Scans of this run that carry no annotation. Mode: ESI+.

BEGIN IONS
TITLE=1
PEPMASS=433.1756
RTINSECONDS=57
119.086 32
120.089 17
133.064 6
135.081 12
136.084 8
281.138 7
282.141 11
415.207 3
416.215 100
433.176 5
END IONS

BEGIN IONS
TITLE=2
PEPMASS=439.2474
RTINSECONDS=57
111.045 6
119.085 100
133.066 12
229.126 6
261.114 58
305.178 13
385.322 6
403.312 14
421.333 19
439.245 98
END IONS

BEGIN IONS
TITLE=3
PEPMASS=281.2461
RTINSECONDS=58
105.071 6
133.065 40
135.081 13
149.023 53
150.027 72
151.028 100
205.086 6
206.093 10
207.091 14
281.248 21
END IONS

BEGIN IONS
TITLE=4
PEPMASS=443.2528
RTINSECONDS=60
59.063 28
119.086 3
147.119 4
301.139 3
389.343 16
390.350 2
398.209 2
407.353 5
425.358 4
443.253 100
END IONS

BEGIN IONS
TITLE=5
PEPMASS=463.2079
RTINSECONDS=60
59.063 12
227.019 3
301.137 3
365.137 6
381.110 7
399.329 3
403.224 3
422.173 6
445.329 9
463.211 100
END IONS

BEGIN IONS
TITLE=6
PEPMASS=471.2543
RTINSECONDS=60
59.062 76
261.043 57
390.343 100
400.327 33
411.103 75
411.152 53
417.361 44
436.344 56
436.368 32
454.352 97
END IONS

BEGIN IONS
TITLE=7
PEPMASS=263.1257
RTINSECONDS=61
82.996 11
95.052 20
101.008 13
104.992 14
105.072 10
135.080 10
143.053 16
203.080 13
245.227 10
263.127 100
END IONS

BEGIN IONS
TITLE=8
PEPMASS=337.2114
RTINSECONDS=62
59.063 40
119.086 1
129.070 2
133.065 8
159.116 4
187.109 4
216.954 2
279.095 5
319.272 2
337.213 100
END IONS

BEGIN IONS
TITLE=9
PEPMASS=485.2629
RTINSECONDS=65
71.062 19
88.114 10
390.338 11
404.355 26
414.346 24
432.352 50
449.367 9
450.367 39
468.372 77
485.268 100
END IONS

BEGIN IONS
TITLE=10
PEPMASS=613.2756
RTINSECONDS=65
274.279 1
301.141 12
334.058 1
335.126 100
335.225 2
553.317 1
596.165 5
613.281 22
END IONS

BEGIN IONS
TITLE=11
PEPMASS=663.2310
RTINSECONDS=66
351.101 100
351.256 2
495.265 2
603.310 1
663.233 13
END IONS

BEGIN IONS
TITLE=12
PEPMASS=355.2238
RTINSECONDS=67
59.062 4
88.113 5
89.115 3
101.099 3
199.073 26
255.136 20
295.220 3
299.151 3
299.169 4
355.226 100
END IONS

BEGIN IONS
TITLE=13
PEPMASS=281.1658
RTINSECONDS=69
121.029 5
122.033 6
149.023 59
150.027 79
151.028 100
206.091 9
207.090 14
245.225 6
263.236 7
281.165 32
END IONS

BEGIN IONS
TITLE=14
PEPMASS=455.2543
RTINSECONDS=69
59.063 45
119.085 4
391.351 2
395.348 2
401.343 7
419.347 5
437.330 2
438.334 2
453.707 1
455.255 100
END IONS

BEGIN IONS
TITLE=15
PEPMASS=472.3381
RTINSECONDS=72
74.099 14
119.085 15
391.360 12
395.349 12
399.254 11
401.342 8
419.350 12
455.240 39
455.379 18
472.340 100
END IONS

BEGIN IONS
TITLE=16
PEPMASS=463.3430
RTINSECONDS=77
133.084 3
221.151 4
223.171 7
251.130 4
362.220 6
410.313 10
428.322 8
446.341 10
454.829 8
463.343 100
END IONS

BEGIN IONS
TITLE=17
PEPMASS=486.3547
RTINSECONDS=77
88.112 33
399.252 8
405.367 8
415.356 23
433.366 18
451.324 3
451.377 14
469.246 3
469.380 20
486.355 100
END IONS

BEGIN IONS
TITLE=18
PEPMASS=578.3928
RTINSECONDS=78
104.107 2
184.073 11
451.163 1
502.327 6
520.340 100
561.274 1
578.391 18
END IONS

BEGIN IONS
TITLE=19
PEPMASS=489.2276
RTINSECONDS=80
59.063 25
105.069 2
119.086 3
120.087 3
416.215 8
418.372 4
431.175 3
436.372 3
472.284 13
489.227 100
END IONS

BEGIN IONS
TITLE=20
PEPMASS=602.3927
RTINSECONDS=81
104.107 2
184.073 9
526.329 6
542.316 1
544.340 100
602.390 15
END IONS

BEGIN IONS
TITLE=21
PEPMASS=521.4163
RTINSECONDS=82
86.098 4
104.108 22
105.111 6
125.000 7
184.074 100
185.076 30
338.276 4
444.259 3
503.333 60
519.683 4
END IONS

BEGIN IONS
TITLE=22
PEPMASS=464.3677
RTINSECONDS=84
223.168 24
383.330 13
387.328 16
391.109 35
393.301 13
401.347 25
411.327 33
429.333 57
447.169 100
447.349 79
END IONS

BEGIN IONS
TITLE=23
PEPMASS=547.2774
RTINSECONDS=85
59.063 10
104.108 5
119.085 6
184.073 100
185.076 23
403.233 5
529.348 22
529.433 5
530.377 30
547.276 98
END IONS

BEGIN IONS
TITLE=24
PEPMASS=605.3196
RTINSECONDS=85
59.064 4
184.070 2
317.179 3
377.127 1
520.336 2
545.314 6
546.365 1
547.354 10
587.430 2
605.319 100
END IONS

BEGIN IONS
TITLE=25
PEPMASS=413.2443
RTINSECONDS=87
59.063 91
119.087 48
133.070 51
252.189 57
271.152 37
312.218 34
378.327 50
395.302 77
396.304 100
396.327 32
END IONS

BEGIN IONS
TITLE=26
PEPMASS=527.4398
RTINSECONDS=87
59.062 24
219.172 5
267.205 2
301.136 2
386.280 5
426.163 2
468.285 2
509.305 6
510.383 3
527.443 100
END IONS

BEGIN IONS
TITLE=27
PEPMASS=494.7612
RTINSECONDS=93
184.074 50
441.366 24
454.155 20
459.344 36
459.380 35
476.319 26
476.378 64
477.237 22
477.384 100
478.326 23
END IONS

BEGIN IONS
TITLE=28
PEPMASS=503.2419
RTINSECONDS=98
59.064 12
119.085 8
251.101 8
371.330 9
400.253 9
443.281 10
444.277 68
485.390 11
486.300 8
503.241 100
END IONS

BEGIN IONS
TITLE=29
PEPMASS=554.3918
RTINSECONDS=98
104.108 3
184.073 12
478.330 8
496.339 100
554.394 15
END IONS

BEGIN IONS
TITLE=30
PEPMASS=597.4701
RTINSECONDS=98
59.063 7
104.107 2
184.073 7
478.326 4
496.337 52
497.333 3
497.352 4
535.284 7
580.165 4
597.465 100
END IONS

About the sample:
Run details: run type: pooled QC; method: reversed-phase LC-MS QTOF positive mode
Title: Metabolomics Workbench ST000744 - GNPS - Metabolomics of intensive weight management clinic (IWMC) weight loss
MassIVE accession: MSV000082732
